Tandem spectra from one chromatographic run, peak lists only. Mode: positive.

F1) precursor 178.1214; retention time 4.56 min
m/z (Th)	rel. int.
85.0070	8
91.0499	7
92.9007	7
115.9783	9
119.0495	39
136.0633	12
136.9318	6
137.9239	5
151.0136	9
151.0482	9
153.9415	10
154.9446	8
161.9671	11
167.0064	9
178.1239	100

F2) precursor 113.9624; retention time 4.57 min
m/z (Th)	rel. int.
74.9420	1
81.9965	2
86.9919	1
89.9518	1
89.9629	1
90.9471	33
91.0004	4
91.9479	1
92.9424	1
96.9390	1
100.9428	19
101.0131	1
104.9839	1
108.9590	1
109.9603	1
110.8512	1
113.9635	100

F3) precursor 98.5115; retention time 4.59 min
m/z (Th)	rel. int.
77.9985	50
78.9981	8
87.0035	100
90.0047	6
96.0086	38
97.0016	8

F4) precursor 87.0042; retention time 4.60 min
m/z (Th)	rel. int.
77.0003	17
78.0013	13
79.0004	7
83.0000	9
87.0044	100

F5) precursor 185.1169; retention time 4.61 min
m/z (Th)	rel. int.
83.0837	8
98.9701	18
101.9510	10
115.9640	9
117.9786	25
127.9717	12
128.9479	8
135.9410	8
142.9595	17
143.9626	12
145.1027	9
145.9284	13
160.9704	18
161.9471	9
161.9682	21
163.0051	8
163.9374	8
185.1148	100

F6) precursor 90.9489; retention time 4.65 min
m/z (Th)	rel. int.
78.0000	25
79.9958	16
83.9958	13
87.0040	100
88.0038	71
89.0030	10

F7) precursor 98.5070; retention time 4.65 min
m/z (Th)	rel. int.
77.9984	30
78.9997	11
86.0080	9
87.0035	100
88.0009	14
89.0070	7
89.9384	5
92.9483	5
96.0093	14
97.0002	7

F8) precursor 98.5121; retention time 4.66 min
m/z (Th)	rel. int.
77.9988	32
78.9988	10
82.9450	8
87.0039	100
96.0083	29
97.0107	9

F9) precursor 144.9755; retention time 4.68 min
m/z (Th)	rel. int.
103.9543	1
121.9658	100
122.9651	1
123.9623	1
131.9616	64
132.9620	2
133.9602	3

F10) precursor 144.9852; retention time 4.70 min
m/z (Th)	rel. int.
103.9562	1
121.9657	100
122.9674	2
123.9626	2
131.9615	55
132.9621	2
133.9603	1
144.9819	35

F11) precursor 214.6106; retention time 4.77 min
m/z (Th)	rel. int.
79.0545	11
99.0450	10
126.9821	10
131.9290	100
133.9268	49
149.9385	27
151.9327	12
172.9548	14
174.0222	9
174.9554	20
175.8501	11
186.0915	12
194.0970	11
198.1886	12
202.1072	18
203.1011	13
211.1161	13
212.1041	10

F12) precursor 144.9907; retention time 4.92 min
m/z (Th)	rel. int.
103.9559	2
121.9658	100
122.0197	2
122.9687	1
123.9635	3
131.9612	65
132.9648	2
133.9581	1

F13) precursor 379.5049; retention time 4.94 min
m/z (Th)	rel. int.
113.9641	15
115.9578	100
133.9694	35
227.2136	13
278.8464	13
315.9525	16
343.8762	16
346.9896	28
348.0800	12
354.0860	13
355.1879	10
356.9897	24
357.1386	11
357.6762	12
357.9848	19
361.8242	11
365.2579	10
367.0048	20

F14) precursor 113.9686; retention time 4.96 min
m/z (Th)	rel. int.
90.9468	100
91.0013	12
91.9456	2
91.9962	2
100.8581	2
100.9426	48
102.0110	3
103.0112	3
108.9594	5

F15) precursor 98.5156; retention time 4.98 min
m/z (Th)	rel. int.
74.9507	5
78.0002	18
82.9964	9
83.9980	10
86.0051	9
87.0055	100
97.0088	9

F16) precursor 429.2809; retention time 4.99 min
m/z (Th)	rel. int.
112.9916	61
153.0401	98
164.9848	61
216.8475	73
224.9152	66
237.0974	71
247.0759	59
250.8473	78
304.8447	61
311.2851	76
314.2223	71
315.8117	68
350.1525	59
367.8690	66
382.2070	100
385.2403	71
405.4013	83
409.2480	71

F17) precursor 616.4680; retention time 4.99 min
m/z (Th)	rel. int.
225.9313	42
228.9120	61
229.9226	54
243.9406	62
245.9386	100
246.9201	44
247.9340	42
269.9388	46
274.9337	57
285.9479	46
290.9286	49
331.9560	52
393.9712	65
413.9740	61
475.9883	43
540.0031	81
558.0201	46
616.4664	59

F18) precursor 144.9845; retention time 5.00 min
m/z (Th)	rel. int.
103.9563	2
121.9657	100
122.9669	1
123.9656	2
131.9612	51
132.9619	2
133.9591	1
144.9818	52

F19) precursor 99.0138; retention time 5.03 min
m/z (Th)	rel. int.
77.9967	8
78.9996	17
87.0031	100
96.0117	36
97.0002	13

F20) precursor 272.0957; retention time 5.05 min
m/z (Th)	rel. int.
102.0927	24
111.0790	35
130.9993	23
155.1393	36
164.9301	36
164.9768	39
166.9232	27
170.9839	26
186.9200	42
192.9801	25
205.1684	32
236.2077	32
237.1840	32
247.9819	33
254.2532	100
256.2625	89
270.1585	25
270.2782	39

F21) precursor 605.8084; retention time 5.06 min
m/z (Th)	rel. int.
86.0963	16
270.0561	11
319.3878	11
351.8785	11
426.4544	14
433.2056	14
526.0082	12
544.1146	11
550.0042	11
550.3099	11
553.3557	13
561.6588	14
569.2473	15
582.0109	15
598.5012	11
602.1547	20
603.4547	12
605.8049	100

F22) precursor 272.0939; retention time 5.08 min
m/z (Th)	rel. int.
104.0694	61
115.9584	83
146.9274	54
148.9326	59
165.9808	80
186.0945	49
214.8725	71
215.0983	54
219.0888	51
230.0038	71
231.8915	46
246.9119	49
248.9033	54
254.2410	63
255.2523	100
256.2624	49
260.9930	49
267.0921	49

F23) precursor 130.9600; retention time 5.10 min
m/z (Th)	rel. int.
78.9964	3
84.0801	2
85.0383	2
88.0135	2
88.9509	2
89.9829	2
90.9047	7
102.0128	2
104.0096	6
108.9147	8
108.9851	3
113.9605	5
119.9369	2
121.9659	100
122.0005	3
122.0197	7
123.9645	3
130.9602	4

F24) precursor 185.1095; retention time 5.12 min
m/z (Th)	rel. int.
88.9326	32
97.9680	66
98.9672	21
99.9637	26
114.9661	23
116.9802	29
117.9786	32
127.9723	51
128.9473	22
142.9591	100
145.9304	45
152.0580	35
157.9879	37
158.0778	28
160.9763	72
161.9684	31
162.8840	22
163.9207	22

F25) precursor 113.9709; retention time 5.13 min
m/z (Th)	rel. int.
80.9984	3
90.0019	4
90.9470	100
91.0049	10
92.0020	4
92.9513	2
93.9553	2
100.0065	4
100.9437	47
101.0043	4
101.9412	7
102.0130	4
103.0049	3
105.9437	3
108.9567	5
112.0120	2

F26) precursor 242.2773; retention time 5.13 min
m/z (Th)	rel. int.
85.1009	51
108.0667	53
113.9639	64
114.0653	55
125.1346	49
130.9770	43
131.9633	40
156.1802	45
159.9706	55
174.0544	51
176.9605	58
177.0052	47
177.0816	43
179.1824	100
196.0922	60
212.0880	53
213.9450	91
223.1677	42

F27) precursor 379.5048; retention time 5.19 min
m/z (Th)	rel. int.
115.9587	100
133.9609	13
171.0587	50
186.9221	14
225.9314	21
246.9163	23
247.9379	14
250.0163	15
262.1862	16
292.2414	15
305.8657	14
310.2151	15
315.9878	16
339.9833	15
347.0110	14
357.1331	24
363.1384	18
377.2090	19

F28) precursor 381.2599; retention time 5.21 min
m/z (Th)	rel. int.
115.9582	22
129.9641	6
133.9688	15
171.0604	7
177.2261	8
190.8779	6
257.9998	8
271.9337	8
316.9815	7
325.9894	10
336.9920	9
346.9912	13
348.9975	8
358.9893	12
366.9991	9
367.9986	9
378.0023	6
381.2581	100

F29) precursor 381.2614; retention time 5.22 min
m/z (Th)	rel. int.
115.9598	13
116.9673	6
133.9699	11
134.9748	3
154.0239	3
168.0075	3
171.0637	3
190.9690	4
254.8168	4
315.9808	4
336.2204	3
340.0204	3
346.9946	6
356.9772	5
365.2835	3
366.9950	5
368.9995	5
381.2611	100

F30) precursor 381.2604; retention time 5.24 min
m/z (Th)	rel. int.
115.9579	10
127.9662	3
133.9700	4
167.9424	4
171.0627	8
229.9134	3
288.9379	3
325.9903	4
326.9963	3
346.0038	5
346.9943	5
349.9789	3
356.9907	10
367.0011	6
367.9896	5
376.9959	4
379.3136	4
381.2600	100

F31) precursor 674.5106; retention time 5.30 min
m/z (Th)	rel. int.
117.0939	38
131.0688	27
133.9718	30
175.1401	30
179.0019	24
213.1080	23
287.1846	30
339.9448	21
352.8402	23
526.2954	23
555.4075	21
574.3920	22
599.9283	21
636.2960	27
639.2855	24
657.4818	52
658.4683	23
674.5018	100

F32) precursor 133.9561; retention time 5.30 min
m/z (Th)	rel. int.
83.9767	5
85.0096	5
92.8992	3
97.9504	4
107.0507	3
110.9096	7
119.9098	6
120.9354	5
121.9646	5
122.9644	3
123.9643	100
133.9593	62

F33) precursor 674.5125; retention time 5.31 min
m/z (Th)	rel. int.
117.0920	37
133.0795	24
178.1203	18
233.1784	66
291.2140	40
300.8482	18
322.9111	27
349.2344	24
507.4970	20
594.0706	23
602.4521	21
607.0206	26
622.0198	33
653.8682	20
657.4750	40
658.4892	26
672.4470	20
674.5037	100

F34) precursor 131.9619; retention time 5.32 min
m/z (Th)	rel. int.
86.0968	5
89.9314	3
90.9014	6
99.0056	2
100.9461	6
103.9366	2
103.9546	5
105.9433	2
108.9433	2
113.9660	2
118.0314	2
121.9656	100
122.9706	3
125.0062	3
126.9266	2
127.0030	2
128.9675	2
131.9614	62

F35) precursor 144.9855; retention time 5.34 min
m/z (Th)	rel. int.
103.9556	1
121.9658	100
122.9690	2
123.9638	1
131.9612	57
133.9604	1
144.9818	43

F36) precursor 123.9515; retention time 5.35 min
m/z (Th)	rel. int.
81.0433	2
81.9330	1
82.9863	2
84.9488	2
84.9629	2
90.9475	11
98.9386	2
99.9478	30
100.9426	4
109.9424	9
113.9634	100
114.9646	10
115.9426	8
115.9620	2
116.9713	2
117.9576	4
120.9889	2
122.0156	2

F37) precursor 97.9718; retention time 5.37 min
m/z (Th)	rel. int.
77.9984	14
81.9998	3
82.9977	5
84.9506	4
86.0059	4
87.0042	100
88.0035	2
88.9516	3
96.0097	17
96.0446	3

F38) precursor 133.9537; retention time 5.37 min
m/z (Th)	rel. int.
92.9007	16
105.9565	5
110.9124	8
113.0171	5
116.1087	7
118.9829	4
122.9695	8
123.9642	100
131.9631	4

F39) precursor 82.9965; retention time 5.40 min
m/z (Th)	rel. int.
75.4951	22
77.9985	100

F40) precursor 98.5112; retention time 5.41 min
m/z (Th)	rel. int.
77.9987	52
82.9905	6
82.9997	8
86.0057	8
87.0042	100
87.0629	3
88.0034	11
88.9344	6
88.9513	4
90.9888	6
95.0134	4
96.0096	35
96.9999	15

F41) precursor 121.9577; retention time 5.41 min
m/z (Th)	rel. int.
81.9387	7
84.9467	4
90.9458	16
97.9344	8
97.9531	10
99.9482	78
100.9408	7
101.9593	6
103.9536	5
108.9472	7
109.9419	8
111.9669	6
113.9624	100
114.9680	4
115.9429	19
115.9608	5
117.9576	4
118.9384	4

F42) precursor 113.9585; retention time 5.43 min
m/z (Th)	rel. int.
81.9966	4
82.9924	4
90.9477	100
91.0043	3
91.9982	4
100.9423	44
108.9576	7

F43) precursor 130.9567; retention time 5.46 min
m/z (Th)	rel. int.
82.9298	3
84.0811	2
85.0077	5
86.0978	9
88.0151	2
89.9404	4
90.9014	9
98.9407	3
104.0092	3
107.9410	4
117.9372	4
118.9104	3
119.0448	3
120.9706	3
121.9656	100
130.9565	4

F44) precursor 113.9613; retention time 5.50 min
m/z (Th)	rel. int.
77.9834	1
81.9965	3
82.9938	1
90.9476	37
91.0023	2
91.9508	1
92.0006	7
97.0412	1
100.9432	26
101.0033	1
101.9423	1
102.0113	1
103.9414	1
104.0084	1
108.9580	3
113.9632	100

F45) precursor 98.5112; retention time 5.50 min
m/z (Th)	rel. int.
77.9984	18
78.9998	6
82.9955	17
87.0036	100
87.0391	7
87.1063	6
88.9485	6
90.9436	8
96.0080	25

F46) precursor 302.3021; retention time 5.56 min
m/z (Th)	rel. int.
131.9316	5
174.9554	7
183.9787	8
185.9820	6
201.8655	6
213.8698	5
226.0786	5
238.8721	6
240.8750	6
256.9120	9
259.8582	7
263.0380	6
281.8712	7
282.9689	6
286.1614	6
286.8647	11
292.0951	5
302.3039	100

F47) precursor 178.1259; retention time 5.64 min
m/z (Th)	rel. int.
91.0518	35
96.0468	39
107.0103	33
107.0719	46
119.0473	100
133.9100	31
135.9709	50
137.9690	63
139.9406	44
139.9633	48
150.0164	35
157.9756	30
168.9256	35

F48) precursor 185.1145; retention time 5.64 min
m/z (Th)	rel. int.
97.9698	7
98.9684	13
102.8929	8
115.9728	7
117.9797	16
131.9767	12
138.9638	8
141.9593	18
142.9579	10
143.9589	9
146.0189	7
152.0977	8
158.9332	7
159.9666	7
166.0701	6
174.1054	9
178.9845	11
185.1150	100

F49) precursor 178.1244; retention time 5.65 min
m/z (Th)	rel. int.
98.9517	6
117.0706	8
119.0478	20
128.9517	8
132.9393	5
135.9234	10
146.9978	7
147.9578	6
149.0135	6
153.9563	14
155.9307	6
157.9674	6
161.0479	5
167.9459	5
178.1220	100

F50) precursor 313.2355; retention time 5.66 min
m/z (Th)	rel. int.
93.0703	8
95.0689	8
97.9655	8
131.9267	7
141.0953	7
163.1528	10
174.8973	8
182.9536	6
187.1112	11
217.0070	7
230.8934	8
238.9091	7
266.9080	7
276.1667	9
278.2068	9
293.1940	8
295.2790	12
313.2332	100

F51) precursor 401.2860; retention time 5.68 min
m/z (Th)	rel. int.
115.9602	100
117.9607	14
133.9700	32
228.9107	12
229.9233	15
248.9176	11
295.9728	9
346.9930	17
356.9980	82
357.9955	16
358.9987	16
366.9980	68
367.9975	22
376.0056	10
377.0002	90
378.0052	43
378.9985	22
401.2865	77

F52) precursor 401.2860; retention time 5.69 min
m/z (Th)	rel. int.
115.9600	100
133.9707	45
227.9267	9
229.9243	12
335.9869	8
338.9805	10
345.9916	10
346.9933	15
347.9816	8
356.9968	64
357.9954	16
366.9985	77
368.0003	22
368.9931	10
377.0043	68
378.0023	31
378.9926	17
401.2894	64

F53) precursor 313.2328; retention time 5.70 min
m/z (Th)	rel. int.
97.0919	8
101.0210	11
113.0611	11
113.9610	7
115.0438	13
119.0868	8
161.0942	13
162.0526	8
192.9504	8
201.0259	10
226.9717	10
230.8498	9
238.9057	9
250.9440	8
266.8738	11
270.2780	8
284.8917	8
313.2336	100

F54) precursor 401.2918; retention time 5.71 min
m/z (Th)	rel. int.
115.9585	92
133.9688	76
212.9154	32
229.9225	25
247.9309	24
288.9361	18
325.9821	20
351.9513	28
356.9926	59
357.9947	19
366.9988	100
368.0013	38
368.9954	22
373.9640	27
377.0009	83
378.0023	55
379.0005	22
401.2885	84

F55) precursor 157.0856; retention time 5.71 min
m/z (Th)	rel. int.
74.9296	6
106.9911	8
113.9217	8
115.9596	15
116.9585	8
116.9766	17
117.9363	5
128.9475	9
130.8840	6
135.0864	12
146.9712	11
157.0836	100

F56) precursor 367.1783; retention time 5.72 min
m/z (Th)	rel. int.
178.9643	44
180.9450	11
180.9764	23
182.9566	13
196.9754	95
198.9883	26
200.9704	36
212.9728	24
214.9857	87
215.9852	24
216.9848	14
232.9951	15
267.0551	15
283.0898	16
285.0639	37
303.0702	17
327.1619	14
367.1808	100

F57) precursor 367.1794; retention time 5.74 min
m/z (Th)	rel. int.
178.9636	45
179.9637	12
180.9805	34
182.9588	17
196.9752	74
198.9557	12
198.9892	22
200.9704	23
212.9707	15
214.9864	100
216.9661	16
230.9814	22
232.9961	14
283.0858	13
285.0648	32
299.0845	12
303.0742	19
367.1796	82

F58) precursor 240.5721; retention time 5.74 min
m/z (Th)	rel. int.
83.0831	38
146.0981	45
153.0367	52
163.9654	48
164.9727	39
178.9682	41
180.9461	39
182.9596	91
195.9508	42
196.9745	85
199.0289	57
214.9681	41
214.9863	41
228.8641	39
230.0851	75
230.9827	100
232.9985	55
238.0742	84

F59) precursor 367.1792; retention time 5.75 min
m/z (Th)	rel. int.
178.9644	51
180.9803	37
182.9575	29
194.9578	21
196.9760	72
198.9754	14
198.9952	18
200.9701	28
212.9704	27
214.9853	89
230.9779	30
232.9971	18
267.0545	20
283.0835	23
285.0660	36
299.0780	15
303.0737	41
367.1783	100

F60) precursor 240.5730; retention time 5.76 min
m/z (Th)	rel. int.
95.0853	38
112.9546	37
126.9735	62
155.9802	39
163.9652	45
170.0264	37
176.9573	100
178.9687	44
180.9554	52
182.9581	56
183.1754	45
188.0193	54
195.9512	48
214.9842	38
224.9242	42
230.0566	38
230.9845	44
236.9039	38

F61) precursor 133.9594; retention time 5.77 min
m/z (Th)	rel. int.
87.0998	4
90.9010	5
91.9041	4
92.8988	6
100.9366	2
109.9410	3
110.9098	4
110.9438	3
116.9700	3
121.9298	3
122.9693	5
123.9114	4
123.9647	100
133.9594	44

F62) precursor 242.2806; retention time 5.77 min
m/z (Th)	rel. int.
128.0809	53
150.1286	73
159.9690	41
173.1301	61
177.9152	61
177.9800	100
178.9627	51
181.0374	45
182.9500	41
182.9999	47
185.9536	43
192.0083	49
218.8658	43
219.8997	47
225.2272	57
230.0564	55
230.0871	59
240.1409	67

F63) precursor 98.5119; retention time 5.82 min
m/z (Th)	rel. int.
77.9963	13
82.9967	20
87.0041	100
96.0081	12
97.0098	9

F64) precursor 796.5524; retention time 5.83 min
m/z (Th)	rel. int.
212.1077	4
229.2346	3
313.9824	3
349.7710	4
370.7619	4
373.9754	6
522.9402	3
529.9475	4
545.4068	4
601.4579	3
729.9368	13
731.9339	11
732.9214	4
744.4655	4
747.8755	4
765.3765	4
794.2789	5
796.5468	100

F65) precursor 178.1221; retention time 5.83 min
m/z (Th)	rel. int.
91.0541	12
99.0278	8
108.9611	4
119.0469	15
130.9068	6
135.9246	12
137.9636	5
173.0465	8
178.1207	100

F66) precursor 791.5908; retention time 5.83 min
m/z (Th)	rel. int.
117.0860	50
165.0022	37
168.9664	36
175.1344	30
224.0429	35
311.9495	34
352.9920	31
389.8653	30
407.3008	30
427.9798	49
438.7260	42
540.0048	30
602.0286	41
691.9937	32
698.8400	33
729.9290	100
747.0122	34
791.5815	99

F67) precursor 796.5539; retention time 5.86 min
m/z (Th)	rel. int.
115.9577	1
156.9874	2
622.0305	2
729.9335	5
731.9412	2
771.0052	2
772.0004	1
792.5711	2
793.4549	1
793.6027	2
796.5493	100

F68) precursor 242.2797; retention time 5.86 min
m/z (Th)	rel. int.
81.0683	6
91.0520	5
97.1055	8
121.9627	5
130.9628	6
158.9885	6
176.9695	15
193.0714	7
229.8576	6
242.2823	100

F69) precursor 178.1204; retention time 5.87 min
m/z (Th)	rel. int.
87.1060	5
91.0530	7
115.9806	5
119.0507	24
126.9645	5
134.9593	5
145.9407	5
145.9834	11
152.9683	8
158.9564	10
163.1312	9
178.1221	100

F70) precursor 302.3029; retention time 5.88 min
m/z (Th)	rel. int.
81.0715	7
107.0690	8
111.0416	6
123.0594	8
159.9643	6
179.0360	6
182.0622	10
193.0005	6
216.8714	6
217.0246	6
232.8975	7
277.9109	6
278.1685	8
290.8915	7
292.1738	8
296.0389	10
300.2704	7
302.3056	100

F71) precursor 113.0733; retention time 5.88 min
m/z (Th)	rel. int.
81.9953	14
88.9507	5
89.0033	40
90.9476	100
91.0004	19
91.9441	8
92.0029	8
98.9434	4
100.9440	69
101.0114	6
108.9575	7

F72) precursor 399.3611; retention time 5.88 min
m/z (Th)	rel. int.
83.0824	12
115.9598	100
117.9574	20
133.9702	36
229.9236	11
245.9368	13
254.9280	13
290.9218	10
295.9839	13
296.2928	14
297.3010	11
356.9954	47
357.9919	12
366.9968	74
368.0044	30
368.9929	13
377.0022	93
378.0026	31

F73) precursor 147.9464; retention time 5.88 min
m/z (Th)	rel. int.
122.9601	2
123.9642	100
124.9666	5
125.9787	1
133.9597	62
134.9591	3

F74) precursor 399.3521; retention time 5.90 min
m/z (Th)	rel. int.
115.9600	100
133.9713	26
212.9157	6
227.9289	7
229.9229	19
271.9343	7
296.2985	10
305.9846	8
318.9769	9
331.9543	7
346.9974	9
356.9940	20
366.9971	37
367.9971	17
377.0007	72
377.9964	13
393.9719	9
394.2759	7

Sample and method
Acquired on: maXis
Study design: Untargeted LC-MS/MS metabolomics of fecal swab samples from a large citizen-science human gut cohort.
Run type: blank
Dataset: AmericanGut3K dataset
Keywords: Fecal
